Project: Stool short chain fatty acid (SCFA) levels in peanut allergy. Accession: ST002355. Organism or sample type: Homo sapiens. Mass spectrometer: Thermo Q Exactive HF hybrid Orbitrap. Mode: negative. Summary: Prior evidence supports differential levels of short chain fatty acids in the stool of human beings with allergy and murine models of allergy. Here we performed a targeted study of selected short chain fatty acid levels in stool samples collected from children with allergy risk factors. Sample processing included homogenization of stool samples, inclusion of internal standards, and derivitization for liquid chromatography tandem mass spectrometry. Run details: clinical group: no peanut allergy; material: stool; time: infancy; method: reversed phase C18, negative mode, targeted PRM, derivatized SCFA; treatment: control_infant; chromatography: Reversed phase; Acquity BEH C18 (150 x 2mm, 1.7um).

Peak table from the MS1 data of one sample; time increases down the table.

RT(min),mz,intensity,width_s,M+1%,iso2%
5.12,222.8859,5.4e3,3,-,-
5.12,323.1003,1.9e4,3,-,-
5.13,411.8820,5.5e3,4,-,-
5.13,207.9844,8.0e3,10,-,-
5.13,392.8702,5.5e3,2,-,-
5.14,323.9388,5.8e3,6,-,-
5.14,389.9414,1.3e4,8,-,-
5.14,162.9818,6.2e3,2,-,-
5.14,155.8735,6.1e3,6,-,-
5.15,361.9812,1.0e4,6,-,-
5.15,361.9678,1.9e4,7,-,-
5.15,387.9443,1.8e4,8,-,-
5.15,169.0864,7.6e3,23,-,-
5.15,392.7812,5.7e3,2,-,-
5.16,352.9752,9.3e3,5,-,-
5.16,210.9293,8.5e3,4,-,-
5.16,256.9375,7.5e3,4,-,-
5.17,327.0720,1.9e4,3,-,-
5.17,371.0595,1.0e4,4,-,-
5.17,406.0065,2.6e4,4,-,-
5.17,450.9961,2.4e4,4,-,-
5.17,451.0164,1.8e4,4,-,-
5.17,333.0959,1.7e4,4,-,-
5.17,343.0053,1.7e4,4,-,-
5.17,434.9874,1.4e4,3,-,-
5.17,424.9922,1.2e4,4,-,-
5.17,347.0407,1.0e4,4,-,-
5.17,452.9930,1.0e4,3,-,-
5.17,261.9499,8.8e3,1,-,-
5.17,413.9583,8.4e3,2,-,-
5.17,415.0283,8.1e3,3,-,-
5.17,443.0806,7.7e3,4,-,-
5.17,397.0591,6.5e3,2,-,-
5.17,179.0345,5.6e3,3,-,-
5.18,361.0562,3.4e4,3,-,-
5.18,391.0229,2.8e4,4,-,-
5.18,383.0087,2.6e4,4,-,-
5.18,497.1300,2.2e4,3,-,-
5.18,400.9494,1.8e4,4,-,-
5.18,380.0069,1.5e4,3,-,-
5.18,417.0178,1.5e4,3,-,-
5.18,381.0154,1.5e4,5,-,-
5.18,347.0316,1.1e4,3,-,-
5.18,459.0104,1.0e4,3,-,-
5.18,397.0302,1.0e4,4,-,-
5.18,471.9950,9.4e3,4,-,-
5.18,467.9573,9.4e3,1,-,-
5.18,357.0145,9.3e3,3,-,-
5.18,400.0509,8.4e3,4,-,-
5.18,155.0707,8.0e3,11,-,-
5.18,371.0122,8.0e3,4,-,-
5.18,498.9794,8.0e3,5,-,-
5.18,201.8949,7.0e3,4,-,-
5.18,420.9631,6.5e3,3,-,-
5.18,422.0182,6.2e3,3,-,-
5.19,332.0639,3.0e4,4,-,-
5.19,375.0930,2.7e4,4,-,-
5.19,421.0368,1.7e4,4,-,-
5.19,409.0784,1.7e4,4,-,-
5.19,454.0075,1.5e4,3,-,-
5.19,473.9940,1.4e4,4,-,-
5.19,454.0260,1.3e4,4,-,-
5.19,478.0152,1.1e4,2,-,-
5.19,315.0929,8.3e3,3,-,-
5.19,262.0714,8.0e3,3,-,-
5.19,336.8594,7.4e3,3,-,-
5.19,300.0539,7.3e3,2,-,-
5.19,371.0063,7.1e3,3,-,-
5.19,394.0341,6.6e3,3,-,-
5.19,409.0103,2.6e4,4,-,-
5.19,404.0073,2.5e4,4,28,-
5.19,457.0132,2.4e4,4,-,-
5.19,261.0635,2.0e4,4,-,-
5.19,399.9700,1.9e4,5,-,-
5.19,484.0320,1.4e4,4,-,-
5.19,410.0275,1.1e4,4,-,-
5.19,378.0692,1.1e4,2,-,-
5.19,364.0075,1.1e4,2,-,-
5.19,187.8884,1.0e4,12,-,-
5.19,383.0381,9.9e3,4,-,-
5.19,492.9797,9.7e3,4,-,-
5.19,445.0473,9.1e3,2,-,-
5.19,492.9625,7.7e3,3,-,-
5.19,373.0773,7.6e3,3,-,-
5.20,476.9929,3.0e4,4,-,-
5.20,369.0404,1.5e4,4,-,-
5.20,390.0289,1.2e4,3,-,-
5.20,385.0054,1.1e4,3,-,-
5.20,353.0489,1.1e4,4,-,-
5.20,353.1110,9.1e3,2,-,-
5.20,465.9605,2.3e4,4,-,-
5.20,345.0033,1.4e4,4,-,-
5.20,489.0244,9.4e3,4,-,-
5.20,207.0510,7.8e3,20,-,-
5.20,237.9563,6.0e3,5,-,-
5.20,235.8631,1.6e4,3,-,-
5.20,223.9021,1.4e4,7,-,-
5.20,364.9729,1.2e4,5,-,-
5.20,267.8484,1.1e4,15,-,-
5.20,237.9077,7.8e3,20,-,-
5.20,158.0145,7.6e3,6,-,-
5.20,309.8801,6.7e3,20,-,-
5.21,359.9700,2.7e4,7,-,-
5.21,265.0945,9.8e3,3,-,-
5.21,234.9343,9.8e3,29,-,-
5.21,197.0429,9.0e3,23,-,-
5.21,185.0064,1.1e4,31,-,-
5.21,265.9110,8.4e3,29,-,-
5.21,226.9008,8.3e3,20,-,-
5.21,252.9038,8.1e3,11,-,-
5.21,300.9197,7.6e3,10,-,-
5.21,249.9423,6.8e3,8,-,-
5.21,189.0165,6.6e3,7,-,-
5.22,168.9053,7.8e3,3,-,-
5.22,259.9197,7.2e3,8,-,-
5.22,400.9099,6.9e3,3,-,-
5.22,166.9427,7.5e3,16,-,-
5.22,439.4251,6.4e3,1,-,-
5.22,418.8468,6.4e3,16,-,-
5.22,226.8978,5.4e3,3,-,-
5.23,159.8861,8.9e3,27,-,-
5.23,169.0864,6.8e3,17,-,-
5.23,174.9966,2.5e4,7,-,-
5.23,235.9904,1.8e4,6,-,-
5.23,181.0159,1.2e4,10,-,-
5.23,287.9132,8.0e3,15,-,-
5.23,188.9489,7.1e3,16,-,-
5.23,180.8122,9.3e3,14,-,-
5.23,421.8433,9.0e3,2,-,-
5.24,283.9297,8.5e3,17,-,-
5.24,187.8884,6.9e3,16,-,-
5.24,256.9375,5.4e3,3,-,-
5.25,196.9467,1.0e4,28,-,-
5.25,232.7641,9.1e3,13,-,-
5.25,155.8734,7.2e3,21,-,-
5.25,226.9113,6.5e3,13,-,-
5.25,281.8553,6.4e3,5,-,-
5.25,166.0127,6.0e3,2,-,-
5.25,310.8582,5.9e3,10,-,-
5.25,156.9151,5.4e3,6,-,-
5.25,187.8733,1.1e4,8,-,-
5.25,180.9304,1.0e4,3,-,-
5.25,360.1057,1.0e4,6,-,-
5.25,325.8628,7.9e3,17,-,-
5.25,274.9608,7.5e3,10,-,-
5.25,198.9224,7.0e3,2,-,-
5.25,323.9389,6.5e3,8,-,-
5.25,392.7814,6.3e3,13,-,-
5.25,311.8524,5.7e3,2,-,-
5.26,301.0311,8.2e3,29,-,-
5.26,168.9056,7.6e3,2,-,-
5.26,316.8969,6.6e3,4,-,-
5.26,154.9275,6.2e3,18,-,-
5.26,255.8225,5.7e3,7,-,-
5.26,276.9225,6.8e3,8,-,-
5.26,396.8826,6.7e3,17,-,-
5.26,438.8746,6.6e3,3,-,-
5.27,263.8898,7.3e3,16,-,-
5.27,189.8703,6.8e3,8,-,-
5.27,383.8522,6.3e3,6,-,-
5.27,356.9413,5.7e3,2,-,-
5.27,174.9143,2.4e4,4,-,-
5.27,235.8617,1.8e4,5,-,-
5.27,180.9295,1.2e4,3,-,-
5.27,420.2740,8.6e3,3,-,-
5.27,151.0118,7.8e3,13,-,-
5.27,489.8719,7.3e3,14,-,-
5.27,185.0428,6.7e3,3,-,-
5.27,242.8763,6.4e3,31,-,-
5.27,305.8613,6.2e3,5,-,-
5.27,154.0139,5.6e3,5,-,-
5.27,297.8277,5.5e3,5,-,-
5.27,174.9335,5.5e3,12,-,-
5.28,451.1734,8.9e3,2,-,-
5.28,318.9528,5.8e3,10,-,-
5.28,284.9549,5.7e3,3,-,-
5.29,350.0613,3.0e4,3,-,-
5.29,264.9349,1.6e4,30,-,-
5.29,181.9264,8.3e3,15,-,-
5.29,324.9087,7.3e3,13,-,-
5.29,190.9043,5.4e3,4,-,-
5.29,357.1060,1.0e4,2,-,-
5.29,369.9224,8.1e3,27,-,-
5.29,362.0979,6.9e3,3,-,-
5.29,166.0137,5.6e3,2,-,-
5.30,205.8395,3.2e4,16,-,-
5.30,339.9124,9.0e3,16,-,-
5.30,411.8556,7.5e3,14,-,-
5.30,193.9264,6.8e3,9,-,-
5.30,168.0021,1.2e4,14,-,-
5.30,234.7617,7.3e3,8,-,-
5.30,240.9248,6.0e3,1,-,-
5.31,261.8928,8.0e3,16,-,-
5.31,372.0433,7.5e3,2,-,-
5.31,340.1157,7.3e3,3,-,-
5.31,228.9637,6.6e3,11,-,-
5.31,352.9201,5.4e3,7,-,-
5.31,235.9626,9.5e3,16,-,-
5.31,271.9249,8.3e3,14,-,-
5.31,183.9128,6.9e3,4,-,-
